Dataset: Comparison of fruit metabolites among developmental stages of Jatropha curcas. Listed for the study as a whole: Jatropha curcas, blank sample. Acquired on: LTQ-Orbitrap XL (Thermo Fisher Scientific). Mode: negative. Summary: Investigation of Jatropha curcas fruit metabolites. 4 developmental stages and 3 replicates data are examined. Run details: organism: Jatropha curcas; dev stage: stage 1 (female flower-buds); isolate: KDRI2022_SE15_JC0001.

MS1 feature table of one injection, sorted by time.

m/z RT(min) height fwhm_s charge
225.061 11.84 5.8e6 155 -
466.128 11.84 1.4e6 14 1
182.993 11.87 8.3e6 5 1
117.019 11.90 1.1e7 11 1
174.077 12.05 3.1e6 5 -
161.045 12.05 1.6e6 28 -
515.160 12.05 1.3e6 11 -
115.004 12.14 2.4e6 5 -
174.077 12.20 6.8e6 12 1
331.066 12.20 1.6e6 11 1
161.045 12.25 1.1e7 14 1
115.004 12.28 6.2e6 11 1
133.050 12.28 2.4e6 11 1
161.045 12.31 1.0e7 11 1
493.118 12.31 2.7e6 9 1
464.112 12.34 2.5e6 18 1
231.014 12.34 1.6e6 14 1
312.094 12.40 8.2e6 9 1
382.099 12.40 3.1e6 7 1
615.197 12.40 1.9e6 7 1
160.956 12.43 1.3e6 50 -
297.118 12.46 1.3e6 9 1
339.129 12.52 1.4e6 12 1
161.045 12.55 3.7e6 12 -
309.118 12.58 2.1e6 10 1
493.119 12.60 3.6e6 8 1
367.043 12.60 1.9e6 20 -
641.192 12.60 1.3e6 12 1
551.035 12.63 1.5e6 18 1
328.090 12.69 1.6e6 10 1
282.084 12.69 1.3e6 10 1
331.066 12.71 5.4e7 16 1
614.157 12.71 4.8e6 10 1
946.231 12.71 1.4e6 8 1
663.140 12.74 4.9e7 11 1
995.214 12.74 1.9e6 8 1
680.175 12.77 3.3e6 18 1
479.140 12.77 1.8e6 10 1
147.066 12.79 1.6e6 10 1
295.103 13.14 2.1e6 9 1
493.119 13.14 1.3e6 9 1
462.208 13.20 2.4e6 9 1
325.113 13.23 1.6e6 9 1
331.066 13.26 1.0e7 13 1
245.984 13.31 1.6e6 13 -
490.979 13.39 2.1e7 13 1
244.986 13.39 1.7e7 13 1
411.023 13.39 5.8e6 13 1
241.002 13.39 3.2e6 13 1
169.014 13.39 2.4e6 15 1
245.488 13.39 2.3e6 13 2
368.098 13.62 2.3e7 12 1
737.202 13.62 7.4e6 10 1
717.206 13.62 2.1e6 14 1
331.066 13.79 9.7e6 10 1
493.118 13.85 2.4e6 9 1
348.101 13.93 5.5e6 84 1
323.134 14.05 6.2e6 9 1
667.207 14.11 1.3e6 9 1
389.072 14.14 1.6e6 8 1
587.124 14.14 1.4e6 8 1
379.043 14.14 1.3e6 10 1
343.066 14.16 3.0e7 10 1
687.139 14.16 1.1e7 7 1
692.175 14.16 2.7e6 10 1
563.035 14.16 1.3e6 10 1
513.087 14.22 3.7e6 7 1
481.097 14.28 3.3e6 18 1
169.014 14.30 4.8e7 10 1
339.035 14.30 1.6e7 8 1
518.122 14.30 4.3e6 12 1
204.991 14.30 1.3e6 8 1
125.024 14.33 3.8e6 8 1
198.988 14.41 1.5e7 13 1
127.003 14.41 1.3e6 13 -
411.022 14.44 7.5e6 8 1
865.196 14.56 1.5e6 11 1
755.180 14.56 1.3e6 9 1
487.108 14.62 2.0e6 9 1
348.101 14.76 5.3e6 65 -
175.061 14.76 1.3e6 9 1
170.046 14.85 3.4e6 11 1
382.099 14.91 1.3e6 9 1
225.061 14.97 6.0e6 246 -
414.103 14.97 2.4e6 18 1
368.098 15.00 3.3e6 19 1
831.088 15.00 3.2e6 14 1
218.103 15.09 1.2e7 9 1
437.213 15.09 3.2e6 7 1
567.211 15.09 1.6e6 11 1
331.066 15.24 3.7e6 9 1
483.076 15.27 2.3e6 9 1
797.176 15.27 1.7e6 11 1
817.072 15.33 2.8e6 55 1
131.035 15.38 3.3e6 5 -
341.090 15.38 2.4e6 9 1
759.197 15.44 1.1e7 8 1
129.019 15.47 1.7e6 7 -
500.140 15.50 2.7e7 8 1
869.246 15.52 1.6e6 8 1
414.103 15.55 3.8e7 12 1
131.035 15.55 1.6e7 12 1
783.208 15.55 1.2e7 8 1
206.046 15.55 9.1e6 10 -
368.098 15.55 7.6e6 10 1
498.124 15.55 5.0e6 10 1
129.019 15.55 2.4e6 8 1
737.203 15.55 2.1e6 8 1
773.180 15.55 1.7e6 12 1
717.207 15.58 5.1e6 13 1
588.067 15.58 2.7e6 13 1
404.075 15.61 3.1e6 13 1
831.088 15.64 1.5e6 14 1
483.077 15.66 2.3e6 9 1
375.092 15.69 2.0e6 7 1
348.101 15.72 4.4e6 89 -
817.072 15.72 2.4e6 58 -
153.019 15.78 3.5e6 5 1
351.071 15.81 7.6e6 9 1
654.174 15.81 1.7e6 9 1
759.196 15.90 6.3e6 11 1
593.128 15.96 1.3e6 9 1
345.082 15.99 2.8e6 9 1
508.178 16.05 1.5e6 11 1
483.076 16.11 5.2e6 11 1
305.066 16.22 1.7e7 10 1
351.071 16.22 5.1e6 10 1
611.139 16.22 4.9e6 7 1
341.043 16.22 2.1e6 9 1
654.175 16.22 1.8e6 10 1
207.051 16.22 1.6e6 63 -
627.155 16.37 4.3e6 9 1
483.077 16.39 1.1e7 12 1
359.097 16.45 3.8e6 9 1
405.103 16.45 3.7e6 9 1
184.061 16.51 1.4e6 7 1
206.045 16.62 2.4e7 10 1
413.098 16.62 1.7e7 9 1
803.093 16.62 5.2e6 10 1
555.154 16.62 2.9e6 9 1
252.051 16.62 2.1e6 10 1
160.040 16.62 1.6e6 10 -
353.087 16.71 2.6e6 9 1
740.196 16.71 1.5e6 7 1
189.077 16.74 1.9e6 9 1
799.061 16.77 3.5e6 85 1
483.077 16.92 2.1e6 16 -
725.192 16.95 1.5e6 7 1
625.103 16.98 1.4e6 7 1
207.051 17.01 1.3e6 141 -
1011.254 17.09 2.1e7 9 1
497.129 17.09 1.2e7 9 1
451.124 17.09 7.9e6 9 1
1049.276 17.09 1.8e6 8 1
487.100 17.09 1.5e6 9 1
903.255 17.09 1.4e6 6 1
198.077 17.11 1.8e6 9 1
597.145 17.14 2.8e7 14 1
395.155 17.14 2.3e6 8 1
407.172 17.19 1.6e6 8 1
203.082 17.22 1.7e6 8 1
483.077 17.30 4.1e7 10 1
967.162 17.30 3.2e6 7 1
643.187 17.30 1.7e6 13 1
519.054 17.30 1.5e6 10 1
577.134 17.44 1.8e7 10 1
329.087 17.44 8.9e6 8 1
649.155 17.44 6.3e6 10 2
1299.318 17.44 2.5e6 10 1
672.158 17.44 2.4e6 10 2
987.094 17.44 2.2e6 10 1
659.182 17.44 1.7e6 8 1
618.561 17.52 2.9e6 10 2
1256.140 17.52 2.8e6 10 1
723.191 17.58 1.7e7 8 1
425.165 17.58 1.1e7 8 1
769.197 17.58 7.2e6 8 1
520.108 17.63 1.6e7 8 1
323.134 17.66 1.1e7 8 1
844.250 17.66 1.9e6 7 1
609.145 17.74 1.8e6 10 1
807.088 17.77 3.3e6 10 1
143.035 17.77 2.2e6 10 1
465.103 17.80 6.0e6 9 1
1151.068 17.83 1.3e6 12 1
189.077 17.86 2.0e6 9 1
520.108 17.98 1.4e7 8 1
293.124 17.98 7.5e6 8 1
1011.255 18.03 2.1e6 9 1
425.166 18.06 4.6e6 9 1
635.088 18.09 3.8e6 9 1
793.186 18.15 6.9e6 9 2
581.150 18.23 3.8e7 13 1
723.192 18.23 4.7e6 8 1
1163.308 18.23 3.1e6 10 1
577.134 18.28 6.7e6 8 1
1151.069 18.34 3.8e6 10 1
575.030 18.34 2.9e6 10 2
325.092 18.34 2.0e6 8 1
371.098 18.34 2.0e6 6 1
1047.261 18.37 1.5e6 10 1
465.103 18.42 3.1e7 16 1
865.197 18.42 8.0e6 10 1
1119.079 18.42 6.4e6 10 1
931.214 18.42 2.1e6 11 1
345.061 18.42 1.6e6 13 1
447.150 18.45 2.1e6 10 1
337.092 18.47 2.1e7 10 1
803.202 18.47 1.5e7 8 1
675.192 18.47 6.6e6 7 1
163.040 18.47 2.9e6 10 1
649.067 18.53 5.2e6 16 1
1153.260 18.58 2.6e6 8 1
771.188 18.58 1.5e6 7 1
305.077 18.61 9.4e6 10 1
609.145 18.61 1.6e6 10 1
387.165 18.64 2.2e6 10 1
431.119 18.64 1.8e6 9 1
404.149 18.70 2.9e6 19 1
398.109 18.73 9.3e6 14 1
635.087 18.73 5.7e6 10 1
633.072 18.73 3.2e6 9 1
865.197 18.73 1.5e6 10 -
352.103 18.75 4.8e6 12 1
399.093 18.78 3.8e6 9 1
305.077 18.84 8.5e6 8 1
1165.084 18.84 2.5e6 13 1
885.219 18.87 1.6e6 7 1
595.156 18.90 1.3e6 8 1
579.135 18.92 3.1e7 11 1
1159.276 18.92 2.5e6 8 1
869.213 18.98 1.4e7 10 1
579.149 19.00 2.6e7 8 1
289.071 19.00 2.2e7 10 1
335.077 19.00 1.9e7 11 1
1109.094 19.00 5.4e6 10 1
638.180 19.00 2.5e6 11 1
509.040 19.00 1.6e6 11 1
325.048 19.03 1.6e6 10 1
725.207 19.08 9.4e6 8 1
1015.270 19.08 1.3e6 10 1
803.239 19.14 4.3e6 8 1
367.103 19.14 2.1e6 10 1
784.238 19.14 2.0e6 13 1
871.265 19.17 5.8e7 8 1
481.134 19.17 4.8e7 12 1
435.129 19.17 3.2e7 12 1
1307.401 19.17 4.9e6 7 1
471.105 19.17 3.6e6 12 1
655.098 19.17 2.4e6 12 1
137.024 19.17 1.4e6 12 1
498.124 19.17 1.3e6 8 1
907.241 19.17 1.3e6 10 1
1071.224 19.22 2.0e6 8 1
965.052 19.22 1.4e6 10 1
635.087 19.25 2.9e7 8 1
671.064 19.28 1.6e6 8 1
951.072 19.36 1.0e8 13 1
1427.112 19.39 7.3e6 10 2
951.574 19.41 6.1e6 12 1
475.032 19.41 5.4e6 15 2
1030.083 19.50 3.0e6 10 2
1109.093 19.55 4.4e7 11 1
554.043 19.55 7.7e6 16 2
1109.596 19.55 4.3e6 8 1
1038.081 19.55 1.5e6 9 2
967.067 19.58 1.1e7 11 1
483.030 19.58 1.6e6 13 2
635.087 19.60 7.6e6 13 1
433.207 19.60 1.3e6 10 1
1127.105 19.68 7.0e6 12 1
563.049 19.68 1.6e6 12 2
183.030 19.74 2.1e6 5 -
481.134 19.80 1.6e6 8 1
655.150 19.82 6.9e6 8 1
701.156 19.82 2.9e6 8 1
183.030 19.85 2.9e7 6 1
1219.298 19.85 2.4e6 6 1
563.139 19.87 4.9e7 11 1
1127.287 19.87 1.2e7 8 1
367.067 19.87 3.9e6 6 1
1013.256 19.90 1.4e6 8 1
769.197 19.95 1.8e6 9 1
723.192 19.95 1.4e6 9 1
1133.093 19.97 2.1e7 9 1
603.134 19.97 2.1e7 8 1
449.108 19.97 9.4e6 16 1
566.043 19.97 1.9e6 11 2
685.161 20.02 4.6e6 8 1
639.155 20.02 3.6e6 8 1
625.140 20.08 3.4e6 8 1
671.146 20.08 1.8e6 8 1
645.054 20.11 1.8e6 11 2
1291.115 20.11 1.4e6 12 1
951.073 20.14 1.2e7 23 1
475.033 20.14 2.1e6 18 2
969.083 20.17 1.0e7 16 1
609.145 20.26 1.1e7 7 1
655.150 20.26 5.3e6 9 1
562.041 20.35 8.0e6 11 2
1125.089 20.35 7.1e6 11 1
553.035 20.35 5.7e6 11 2
1107.078 20.35 2.9e6 11 1
831.089 20.35 1.5e6 11 1
773.083 20.41 2.8e6 12 1
439.182 20.49 1.0e7 10 1
895.192 20.52 4.5e7 10 1
1343.292 20.52 8.4e6 10 1
1343.794 20.52 2.9e6 8 2
447.092 20.55 4.6e7 15 1
729.145 20.61 1.2e6 9 1
1103.084 20.63 6.0e6 14 1
577.134 20.69 4.5e6 9 1
951.073 20.69 1.9e6 17 1
623.140 20.69 1.4e6 9 1
1165.083 20.78 1.5e7 9 1
573.033 20.78 1.4e6 12 2
1165.586 20.78 1.3e6 9 1
582.038 20.81 2.7e6 10 2
796.202 20.86 2.5e6 13 1
895.192 20.89 3.3e7 10 1
493.098 20.89 2.1e7 13 1
1343.293 20.89 3.7e6 6 1
941.198 20.89 1.9e6 10 1
667.062 20.89 1.6e6 13 1
327.051 20.89 1.5e6 13 1
483.069 20.92 2.2e6 15 1
504.114 20.92 1.7e6 10 1
439.181 20.97 6.5e6 10 1
967.569 21.09 1.5e6 24 1
483.030 21.12 5.6e6 31 2
474.025 21.12 4.2e6 31 1
509.223 21.18 1.8e6 9 1
393.046 21.18 1.6e6 17 1
787.098 21.21 3.4e7 10 1
504.113 21.26 2.5e6 9 1
465.019 21.29 2.3e6 33 1
474.526 21.29 1.8e6 31 1
967.067 21.32 3.5e7 35 1
949.056 21.32 1.5e7 32 1
931.046 21.32 3.5e6 32 1
489.102 21.44 1.3e7 9 1
535.108 21.44 4.8e6 9 1
465.103 21.50 1.7e6 13 1
1165.083 21.53 1.4e7 11 1
582.038 21.53 2.7e6 15 2
595.166 21.56 3.2e6 9 1
623.160 21.63 2.0e6 8 1
385.113 21.66 2.1e6 9 1
839.336 21.72 1.3e6 7 1
599.103 21.81 4.5e6 9 1
307.139 21.81 1.7e6 7 1
593.150 21.84 1.4e7 8 1
1133.094 21.84 1.9e6 8 1
239.092 21.86 1.3e6 8 1
587.139 21.89 9.4e6 10 1
613.234 21.89 2.6e6 8 1
1025.255 21.89 2.2e6 8 1
567.207 21.89 1.7e6 8 1
863.202 21.94 2.0e7 8 1
780.207 21.94 1.5e6 14 1
685.103 21.97 4.5e6 9 2
901.156 21.97 2.6e6 8 2
1117.208 21.97 1.3e6 6 2
939.109 21.99 1.2e7 9 1
469.051 22.02 1.1e7 11 2
467.035 22.04 4.0e6 8 2
476.040 22.04 1.9e6 8 2
953.088 22.07 1.9e7 11 1
431.097 22.18 6.3e7 13 1
863.202 22.18 1.7e7 10 1
863.704 22.18 3.6e6 7 1
1079.255 22.18 3.3e6 7 2
1295.308 22.18 2.8e6 7 2
909.208 22.18 2.4e6 10 1
647.150 22.18 1.3e6 10 2
453.197 22.40 4.6e6 9 1
469.051 22.40 1.9e6 26 2
1101.068 22.40 1.6e6 10 1
939.109 22.46 5.1e6 14 1
447.092 22.49 1.2e7 10 1
493.098 22.49 4.7e6 12 1
895.192 22.49 4.6e6 7 1
531.243 22.52 4.6e6 8 1
413.145 22.52 2.8e6 10 1
463.087 22.55 8.0e6 10 1
599.103 22.55 1.5e6 10 1
570.056 22.60 1.9e6 9 2
245.139 22.60 1.6e6 12 1
441.197 22.69 2.0e6 9 1
477.103 22.72 9.1e6 10 1
441.082 22.72 4.3e6 10 1
603.098 22.72 2.7e6 9 1
487.087 22.72 1.5e6 10 1
599.103 22.80 2.4e6 9 1
567.170 22.86 1.0e7 9 1
583.108 22.86 1.8e6 9 1
545.056 22.89 1.3e6 12 2
1105.099 22.95 1.4e6 17 1
435.129 22.98 6.3e6 9 1
